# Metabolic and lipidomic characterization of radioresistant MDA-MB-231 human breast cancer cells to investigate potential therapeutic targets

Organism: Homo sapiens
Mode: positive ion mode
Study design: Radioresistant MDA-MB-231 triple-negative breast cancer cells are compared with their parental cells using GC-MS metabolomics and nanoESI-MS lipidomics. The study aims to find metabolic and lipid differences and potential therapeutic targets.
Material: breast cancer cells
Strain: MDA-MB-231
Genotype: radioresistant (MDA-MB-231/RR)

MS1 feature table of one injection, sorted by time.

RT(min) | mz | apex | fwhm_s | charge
1.54 | 622.4 | 1.6e4 | 1 | -
1.54 | 598.0 | 1.6e4 | 1 | -
1.54 | 521.8 | 1.6e4 | 1 | -
1.54 | 818.0 | 3.5e4 | 1 | -
1.54 | 808.5 | 3.4e4 | 1 | 1
1.54 | 817.0 | 3.2e4 | 1 | -
1.54 | 578.2 | 3.2e4 | 1 | -
1.54 | 610.8 | 3.2e4 | 1 | -
1.54 | 784.7 | 3.1e4 | 1 | -
1.54 | 759.0 | 3.1e4 | 1 | -
1.54 | 758.3 | 3.1e4 | 1 | -
1.54 | 610.1 | 2.9e4 | 1 | -
1.54 | 610.4 | 2.8e4 | 1 | -
1.54 | 734.4 | 2.8e4 | 1 | -
1.54 | 585.4 | 2.8e4 | 1 | -
1.54 | 825.0 | 2.7e4 | 1 | 1
1.54 | 759.6 | 2.7e4 | 1 | -
1.54 | 504.7 | 2.7e4 | 1 | 1
1.54 | 827.6 | 2.7e4 | 1 | 1
1.54 | 746.6 | 2.6e4 | 1 | -
1.54 | 822.5 | 2.6e4 | 1 | -
1.54 | 600.5 | 2.6e4 | 1 | -
1.54 | 824.5 | 2.6e4 | 1 | 1
1.54 | 785.3 | 2.5e4 | 1 | -
1.54 | 782.6 | 2.5e4 | 1 | 1
1.54 | 626.9 | 2.4e4 | 1 | -
1.54 | 823.3 | 2.4e4 | 1 | -
1.54 | 611.9 | 2.4e4 | 1 | 1
1.54 | 816.3 | 2.4e4 | 1 | -
1.54 | 799.4 | 2.3e4 | 1 | -
1.54 | 747.6 | 2.3e4 | 1 | 1
1.54 | 823.0 | 2.3e4 | 1 | -
1.54 | 775.1 | 2.3e4 | 1 | -
1.54 | 577.6 | 2.2e4 | 2 | -
1.54 | 774.6 | 2.2e4 | 1 | 1
1.54 | 831.2 | 2.2e4 | 1 | 1
1.54 | 809.4 | 2.2e4 | 1 | -
1.54 | 1034.5 | 2.2e4 | 1 | -
1.54 | 594.4 | 2.1e4 | 1 | -
1.54 | 895.9 | 2.1e4 | 1 | -
1.54 | 577.9 | 2.1e4 | 2 | -
1.54 | 814.6 | 2.1e4 | 1 | -
1.54 | 576.0 | 2.1e4 | 1 | -
1.54 | 895.3 | 2.0e4 | 1 | -
1.54 | 795.9 | 2.0e4 | 1 | -
1.54 | 718.6 | 2.0e4 | 1 | 1
1.54 | 833.1 | 2.0e4 | 1 | -
1.54 | 625.2 | 1.9e4 | 2 | -
1.54 | 799.7 | 1.9e4 | 1 | -
1.54 | 706.5 | 1.9e4 | 1 | 1
1.54 | 843.2 | 1.9e4 | 1 | 1
1.54 | 834.2 | 1.9e4 | 1 | -
1.54 | 836.7 | 1.8e4 | 1 | -
1.54 | 577.3 | 1.8e4 | 1 | -
1.54 | 768.5 | 1.8e4 | 1 | -
1.54 | 772.7 | 1.8e4 | 1 | -
1.54 | 840.6 | 1.8e4 | 1 | -
1.54 | 1041.2 | 1.8e4 | 1 | 1
1.54 | 833.9 | 1.8e4 | 1 | -
1.54 | 523.0 | 1.8e4 | 1 | -
1.54 | 799.0 | 1.7e4 | 1 | -
1.54 | 840.2 | 1.7e4 | 1 | -
1.54 | 685.0 | 1.7e4 | 1 | 1
1.54 | 522.2 | 1.7e4 | 1 | -
1.54 | 833.4 | 1.7e4 | 1 | -
1.54 | 812.7 | 1.7e4 | 7 | -
1.54 | 796.8 | 1.7e4 | 1 | -
1.54 | 832.6 | 1.7e4 | 1 | -
1.54 | 1041.6 | 1.7e4 | 1 | 1
1.54 | 798.4 | 1.6e4 | 1 | -
1.54 | 831.9 | 1.6e4 | 2 | -
1.54 | 523.4 | 1.6e4 | 1 | -
1.54 | 580.1 | 1.6e4 | 1 | -
1.54 | 985.1 | 3.5e4 | 1 | -
1.54 | 985.5 | 3.4e4 | 1 | -
1.54 | 816.7 | 3.4e4 | 1 | 1
1.54 | 1037.4 | 3.4e4 | 1 | -
1.54 | 584.9 | 3.3e4 | 1 | 1
1.54 | 1036.1 | 3.3e4 | 1 | 1
1.54 | 816.1 | 3.2e4 | 1 | -
1.54 | 785.0 | 3.2e4 | 1 | -
1.54 | 785.8 | 3.1e4 | 1 | -
1.54 | 895.6 | 3.0e4 | 1 | 1
1.54 | 817.2 | 3.0e4 | 1 | -
1.54 | 734.6 | 3.0e4 | 1 | -
1.54 | 1035.3 | 2.8e4 | 1 | 1
1.54 | 1035.8 | 2.8e4 | 1 | 1
1.54 | 759.3 | 2.7e4 | 1 | -
1.54 | 791.1 | 2.6e4 | 1 | -
1.54 | 815.7 | 2.5e4 | 1 | -
1.54 | 759.9 | 2.5e4 | 1 | -
1.54 | 1034.8 | 2.4e4 | 1 | -
1.54 | 1008.5 | 2.3e4 | 1 | -
1.54 | 624.9 | 2.2e4 | 5 | 1
1.54 | 1039.2 | 2.2e4 | 1 | -
1.54 | 642.2 | 2.2e4 | 1 | 1
1.54 | 800.0 | 2.2e4 | 1 | -
1.54 | 814.8 | 2.1e4 | 1 | -
1.54 | 811.2 | 2.1e4 | 1 | 1
1.54 | 841.5 | 2.0e4 | 1 | 1
1.54 | 797.9 | 2.0e4 | 1 | 1
1.54 | 833.6 | 1.9e4 | 1 | 1
1.54 | 815.4 | 1.9e4 | 1 | -
1.54 | 1043.1 | 1.9e4 | 1 | -
1.54 | 758.0 | 1.9e4 | 1 | -
1.54 | 834.5 | 1.9e4 | 1 | -
1.54 | 746.3 | 1.8e4 | 1 | -
1.54 | 1020.4 | 1.8e4 | 2 | -
1.54 | 774.2 | 1.8e4 | 2 | -
1.54 | 830.7 | 1.8e4 | 1 | 1
1.54 | 808.1 | 1.8e4 | 7 | -
1.54 | 733.4 | 1.8e4 | 1 | -
1.54 | 815.1 | 1.8e4 | 1 | -
1.54 | 797.5 | 1.8e4 | 1 | 1
1.54 | 876.6 | 1.7e4 | 1 | -
1.54 | 563.5 | 1.7e4 | 1 | -
1.54 | 1034.0 | 1.7e4 | 1 | -
1.54 | 592.5 | 1.7e4 | 1 | -
1.54 | 671.4 | 1.7e4 | 1 | 1
1.54 | 808.9 | 1.7e4 | 1 | -
1.54 | 648.4 | 1.6e4 | 1 | 1
1.54 | 1008.9 | 1.7e4 | 1 | -
1.56 | 791.5 | 3.5e4 | 1 | -
1.56 | 807.9 | 3.3e4 | 2 | 1
1.56 | 791.9 | 3.2e4 | 1 | -
1.56 | 822.1 | 3.1e4 | 1 | -
1.56 | 821.8 | 3.1e4 | 2 | -
1.56 | 821.1 | 3.1e4 | 6 | -
1.56 | 821.5 | 3.0e4 | 1 | -
1.56 | 822.4 | 2.8e4 | 2 | 1
1.56 | 763.2 | 2.7e4 | 1 | -
1.56 | 792.8 | 2.7e4 | 1 | -
1.56 | 764.6 | 2.3e4 | 2 | -
1.56 | 793.4 | 2.2e4 | 3 | -
1.56 | 794.7 | 1.8e4 | 6 | -
1.56 | 826.7 | 1.7e4 | 2 | -
1.56 | 789.0 | 3.5e4 | 4 | -
1.56 | 822.6 | 2.9e4 | 4 | 1
1.56 | 1038.6 | 2.0e4 | 3 | 1
1.56 | 1033.2 | 1.9e4 | 2 | -
1.56 | 1038.2 | 1.7e4 | 2 | -
1.57 | 824.6 | 2.7e4 | 2 | -
1.57 | 782.8 | 2.4e4 | 1 | -
1.57 | 608.1 | 2.2e4 | 1 | -
1.57 | 522.2 | 1.8e4 | 1 | -
1.57 | 826.3 | 1.8e4 | 7 | -
1.57 | 563.1 | 2.9e4 | 4 | -
1.57 | 785.5 | 2.4e4 | 1 | -
1.57 | 796.0 | 2.1e4 | 1 | -
1.57 | 613.1 | 2.1e4 | 4 | -
1.57 | 594.8 | 3.2e4 | 1 | -
1.57 | 734.8 | 2.8e4 | 2 | -
1.57 | 817.9 | 2.7e4 | 6 | -
1.57 | 734.4 | 2.5e4 | 6 | 1
1.57 | 986.4 | 2.4e4 | 4 | -
1.57 | 824.0 | 2.2e4 | 3 | 1
1.57 | 626.4 | 2.2e4 | 2 | -
1.57 | 586.1 | 2.1e4 | 5 | -
1.57 | 817.5 | 2.1e4 | 2 | -
1.57 | 592.8 | 2.0e4 | 5 | -
1.57 | 1034.0 | 2.0e4 | 5 | -
1.57 | 594.3 | 1.9e4 | 2 | -
1.57 | 809.7 | 1.8e4 | 5 | -
1.57 | 775.6 | 1.8e4 | 2 | 1
1.57 | 832.2 | 1.8e4 | 1 | -
1.57 | 631.0 | 1.7e4 | 4 | -
1.57 | 840.6 | 1.7e4 | 6 | 1
1.57 | 596.9 | 1.7e4 | 2 | -
1.57 | 778.3 | 1.6e4 | 1 | -
1.57 | 687.2 | 1.6e4 | 6 | -
1.57 | 585.3 | 3.0e4 | 2 | -
1.57 | 895.8 | 2.9e4 | 1 | -
1.57 | 1041.8 | 2.6e4 | 6 | 1
1.57 | 625.0 | 2.1e4 | 4 | 1
1.57 | 825.6 | 2.0e4 | 4 | -
1.57 | 746.7 | 2.0e4 | 1 | -
1.57 | 593.1 | 1.9e4 | 6 | -
1.57 | 798.5 | 1.8e4 | 6 | -
1.57 | 747.4 | 1.7e4 | 4 | -
1.57 | 815.8 | 1.7e4 | 3 | -
1.57 | 774.4 | 1.7e4 | 6 | -
1.57 | 617.1 | 1.7e4 | 5 | -
1.57 | 818.3 | 3.2e4 | 1 | -
1.57 | 782.5 | 3.0e4 | 6 | -
1.57 | 578.6 | 2.7e4 | 2 | 1
1.57 | 616.3 | 2.5e4 | 4 | -
1.57 | 824.3 | 2.2e4 | 6 | -
1.57 | 826.0 | 2.1e4 | 2 | -
1.57 | 774.8 | 2.0e4 | 3 | -
1.57 | 537.2 | 1.9e4 | 6 | -
1.57 | 642.7 | 1.8e4 | 1 | -
1.57 | 609.8 | 1.8e4 | 7 | -
1.57 | 1040.5 | 1.8e4 | 1 | 1
1.57 | 577.0 | 1.8e4 | 2 | -
1.57 | 579.4 | 1.6e4 | 4 | -
1.58 | 578.7 | 2.7e4 | 5 | 1
1.58 | 508.3 | 2.0e4 | 6 | 1
1.58 | 632.7 | 1.7e4 | 1 | -
1.58 | 812.4 | 1.6e4 | 6 | -
1.58 | 746.5 | 2.5e4 | 6 | -
1.58 | 611.0 | 2.3e4 | 6 | -
1.58 | 721.2 | 1.8e4 | 4 | -
1.58 | 720.6 | 1.7e4 | 6 | -
1.59 | 594.8 | 2.5e4 | 5 | 1
1.59 | 796.7 | 1.9e4 | 6 | -
1.59 | 632.9 | 1.7e4 | 5 | -
1.59 | 987.4 | 1.7e4 | 7 | -
1.59 | 684.0 | 1.7e4 | 6 | -
1.59 | 1008.7 | 2.5e4 | 5 | -
1.59 | 832.6 | 2.3e4 | 6 | -
1.59 | 784.2 | 2.1e4 | 6 | -
1.63 | 816.6 | 2.9e4 | 3 | -
1.63 | 608.8 | 2.7e4 | 3 | -
1.63 | 595.1 | 2.6e4 | 6 | -
1.63 | 758.1 | 2.6e4 | 5 | -
1.63 | 895.9 | 2.5e4 | 6 | -
1.63 | 822.9 | 2.4e4 | 5 | -
1.63 | 796.4 | 2.1e4 | 4 | -
1.63 | 986.5 | 2.0e4 | 4 | -
1.63 | 1054.9 | 2.0e4 | 3 | -
1.63 | 593.4 | 1.8e4 | 4 | -
1.63 | 797.4 | 1.8e4 | 5 | -
1.63 | 606.0 | 1.7e4 | 4 | -
1.63 | 580.2 | 1.7e4 | 6 | -
1.63 | 831.7 | 1.7e4 | 6 | -
1.63 | 1071.4 | 1.6e4 | 6 | -
1.63 | 1022.1 | 1.6e4 | 2 | -
1.63 | 839.8 | 1.6e4 | 3 | -
1.63 | 734.6 | 3.2e4 | 6 | -
1.63 | 508.6 | 2.5e4 | 5 | -
1.63 | 759.1 | 2.3e4 | 6 | -
1.63 | 783.6 | 2.0e4 | 6 | -
1.63 | 504.6 | 1.8e4 | 6 | -
1.63 | 894.5 | 1.7e4 | 5 | -
1.63 | 759.6 | 2.3e4 | 5 | -
1.63 | 706.7 | 1.9e4 | 4 | -
1.63 | 833.0 | 1.8e4 | 5 | -
1.64 | 733.5 | 3.4e4 | 5 | -
1.64 | 816.9 | 3.2e4 | 3 | -
1.64 | 784.5 | 2.7e4 | 6 | -
1.64 | 840.8 | 2.4e4 | 3 | -
1.64 | 1035.5 | 2.3e4 | 4 | -
1.64 | 815.2 | 2.3e4 | 6 | -
1.64 | 827.6 | 1.8e4 | 4 | -
1.64 | 1071.9 | 1.7e4 | 3 | 1
1.64 | 623.3 | 1.7e4 | 4 | -
1.64 | 785.4 | 3.2e4 | 2 | -
1.64 | 810.6 | 2.8e4 | 6 | 1
1.64 | 1036.6 | 2.7e4 | 4 | 1
1.64 | 579.0 | 2.3e4 | 6 | -
1.64 | 1035.8 | 2.3e4 | 3 | 1
1.64 | 823.1 | 2.3e4 | 3 | -
1.64 | 1068.3 | 2.3e4 | 4 | 1
1.64 | 1033.4 | 2.2e4 | 3 | -
1.64 | 832.8 | 2.2e4 | 1 | -
1.64 | 746.6 | 2.0e4 | 1 | -
1.64 | 532.4 | 2.0e4 | 1 | -
1.64 | 809.9 | 1.9e4 | 5 | -
1.64 | 504.7 | 1.8e4 | 4 | -
1.64 | 799.7 | 1.7e4 | 6 | -
1.64 | 1039.3 | 1.6e4 | 1 | -
1.64 | 790.8 | 1.6e4 | 3 | -
1.64 | 584.8 | 3.0e4 | 5 | -
1.64 | 817.5 | 2.9e4 | 3 | -
1.64 | 578.3 | 2.9e4 | 6 | 1
1.64 | 1035.2 | 2.7e4 | 4 | 1
1.64 | 1042.3 | 2.7e4 | 1 | 1
1.64 | 800.0 | 2.6e4 | 5 | -
1.64 | 895.2 | 2.0e4 | 3 | 1
1.64 | 799.5 | 2.0e4 | 6 | -
1.64 | 1008.4 | 1.8e4 | 6 | -
1.64 | 835.4 | 1.7e4 | 7 | 1
1.64 | 798.7 | 1.7e4 | 1 | -
1.64 | 611.8 | 1.7e4 | 5 | -
1.64 | 532.1 | 3.3e4 | 3 | -
1.64 | 775.0 | 2.6e4 | 1 | 1
1.64 | 1014.8 | 2.4e4 | 2 | -
1.64 | 895.5 | 2.4e4 | 1 | 1
1.64 | 814.9 | 2.2e4 | 3 | -
1.64 | 762.1 | 2.1e4 | 1 | -
1.64 | 609.0 | 2.0e4 | 1 | -
1.64 | 834.6 | 2.0e4 | 6 | -
1.64 | 1042.1 | 1.9e4 | 6 | 1
1.64 | 810.9 | 1.8e4 | 1 | 1
1.64 | 825.7 | 1.8e4 | 5 | -
1.64 | 784.1 | 1.8e4 | 0 | -
1.64 | 806.7 | 1.8e4 | 1 | -
1.64 | 627.0 | 1.7e4 | 5 | -
1.64 | 615.1 | 1.7e4 | 1 | -
1.64 | 624.0 | 1.6e4 | 1 | -
1.64 | 747.6 | 1.6e4 | 5 | -
1.64 | 797.0 | 1.6e4 | 6 | 1
1.64 | 784.7 | 3.2e4 | 6 | -
1.64 | 815.4 | 2.9e4 | 1 | 1
1.64 | 595.3 | 2.5e4 | 3 | -
1.64 | 576.7 | 2.4e4 | 1 | -
1.64 | 720.3 | 2.3e4 | 3 | 1
1.64 | 1041.5 | 2.2e4 | 1 | 1
1.64 | 790.1 | 2.1e4 | 1 | -
1.64 | 834.9 | 2.0e4 | 3 | -
1.64 | 1031.2 | 2.0e4 | 1 | 1
1.64 | 809.2 | 2.0e4 | 6 | -
1.64 | 640.7 | 1.9e4 | 1 | -
1.64 | 814.2 | 1.8e4 | 5 | -
1.64 | 522.5 | 1.8e4 | 6 | 1
1.64 | 592.5 | 1.7e4 | 1 | -
1.64 | 897.0 | 1.7e4 | 3 | -
1.64 | 813.5 | 1.7e4 | 7 | -
1.64 | 833.9 | 1.6e4 | 6 | -
1.64 | 774.5 | 1.6e4 | 1 | -
1.64 | 593.7 | 1.6e4 | 6 | -
1.64 | 607.0 | 1.6e4 | 6 | -
1.65 | 563.3 | 2.9e4 | 6 | 1
1.65 | 758.4 | 2.6e4 | 0 | -
1.65 | 611.2 | 2.6e4 | 6 | -
1.65 | 759.3 | 2.5e4 | 6 | -
1.65 | 814.7 | 2.5e4 | 2 | -
1.65 | 808.7 | 2.4e4 | 3 | -
1.65 | 775.2 | 2.3e4 | 1 | -
1.65 | 706.4 | 2.2e4 | 3 | -
1.65 | 833.2 | 2.2e4 | 3 | -
1.65 | 810.3 | 2.1e4 | 1 | -
1.65 | 533.2 | 2.0e4 | 3 | -
1.65 | 614.7 | 2.0e4 | 5 | 1
1.65 | 624.4 | 2.0e4 | 1 | -
1.65 | 598.8 | 1.9e4 | 3 | -
1.65 | 578.0 | 1.8e4 | 3 | -
1.65 | 595.9 | 1.8e4 | 7 | -
1.65 | 795.5 | 1.7e4 | 3 | -
1.65 | 633.6 | 1.6e4 | 0 | -
1.65 | 785.1 | 3.2e4 | 6 | -
1.65 | 785.8 | 3.2e4 | 3 | -
1.65 | 782.7 | 2.9e4 | 1 | -
1.65 | 594.4 | 2.6e4 | 5 | 1
1.65 | 818.0 | 2.2e4 | 1 | -
1.65 | 823.4 | 2.1e4 | 3 | -
1.65 | 825.1 | 1.9e4 | 5 | -
1.65 | 805.2 | 2.6e4 | 5 | 1
1.65 | 508.8 | 2.4e4 | 3 | -
1.65 | 508.1 | 2.4e4 | 1 | -
1.70 | 785.9 | 3.6e4 | 2 | -
1.70 | 758.5 | 3.2e4 | 1 | 1
1.70 | 610.8 | 3.2e4 | 1 | 1
1.70 | 818.2 | 3.1e4 | 1 | -
1.70 | 817.2 | 3.0e4 | 1 | -
1.70 | 585.3 | 2.8e4 | 2 | 1
1.70 | 610.1 | 2.8e4 | 2 | -
1.70 | 824.9 | 2.7e4 | 2 | 1
1.70 | 611.1 | 2.7e4 | 2 | 1
1.70 | 821.0 | 2.6e4 | 1 | -
1.70 | 758.9 | 2.6e4 | 2 | 1
1.70 | 895.8 | 2.6e4 | 1 | 1
1.70 | 816.8 | 2.6e4 | 1 | 1
1.70 | 896.8 | 2.6e4 | 1 | 1
1.70 | 626.8 | 2.5e4 | 1 | 1
1.70 | 895.4 | 2.5e4 | 1 | -
1.70 | 817.8 | 2.5e4 | 1 | -
1.70 | 832.4 | 2.5e4 | 1 | 1
1.70 | 822.7 | 2.5e4 | 2 | 1
1.70 | 733.5 | 2.4e4 | 1 | 1
1.70 | 614.9 | 2.4e4 | 1 | -
1.70 | 806.5 | 2.4e4 | 2 | 1
1.70 | 784.6 | 2.3e4 | 1 | -
1.70 | 810.6 | 2.3e4 | 1 | 1
1.70 | 896.4 | 2.3e4 | 1 | 1
1.70 | 610.6 | 2.3e4 | 1 | -
1.70 | 833.0 | 2.3e4 | 1 | 1
1.70 | 823.1 | 2.3e4 | 1 | 1
1.70 | 578.7 | 2.3e4 | 1 | -
1.70 | 703.7 | 2.3e4 | 1 | 1
1.70 | 785.1 | 2.2e4 | 1 | -
1.70 | 608.5 | 2.2e4 | 1 | -
1.70 | 809.6 | 2.1e4 | 1 | -
1.70 | 833.3 | 2.1e4 | 1 | 1
1.70 | 593.1 | 2.1e4 | 1 | 1
1.70 | 758.1 | 2.1e4 | 1 | 1
1.70 | 821.5 | 2.1e4 | 2 | -
1.70 | 799.6 | 2.1e4 | 2 | -
1.70 | 579.0 | 2.0e4 | 2 | -
1.70 | 592.3 | 2.0e4 | 1 | 1
1.70 | 596.5 | 2.0e4 | 1 | -
1.70 | 608.9 | 2.0e4 | 1 | -
1.70 | 816.1 | 2.0e4 | 1 | -
1.70 | 810.3 | 2.0e4 | 1 | 1
1.70 | 822.3 | 2.0e4 | 1 | 1
1.70 | 626.3 | 2.0e4 | 1 | -
1.70 | 814.9 | 2.0e4 | 1 | 1
1.70 | 832.2 | 2.0e4 | 1 | -
1.70 | 598.6 | 1.9e4 | 1 | -
1.70 | 806.8 | 1.9e4 | 1 | -
1.70 | 759.4 | 1.9e4 | 1 | -
1.70 | 746.5 | 1.9e4 | 1 | 1
1.70 | 832.9 | 1.9e4 | 1 | -
1.70 | 609.7 | 1.9e4 | 1 | -
1.70 | 834.9 | 1.8e4 | 2 | -
1.70 | 808.5 | 1.8e4 | 1 | -
1.70 | 720.4 | 1.8e4 | 2 | -
1.70 | 782.7 | 1.8e4 | 1 | 1
1.70 | 814.6 | 1.8e4 | 1 | 1
1.70 | 732.3 | 1.8e4 | 1 | -
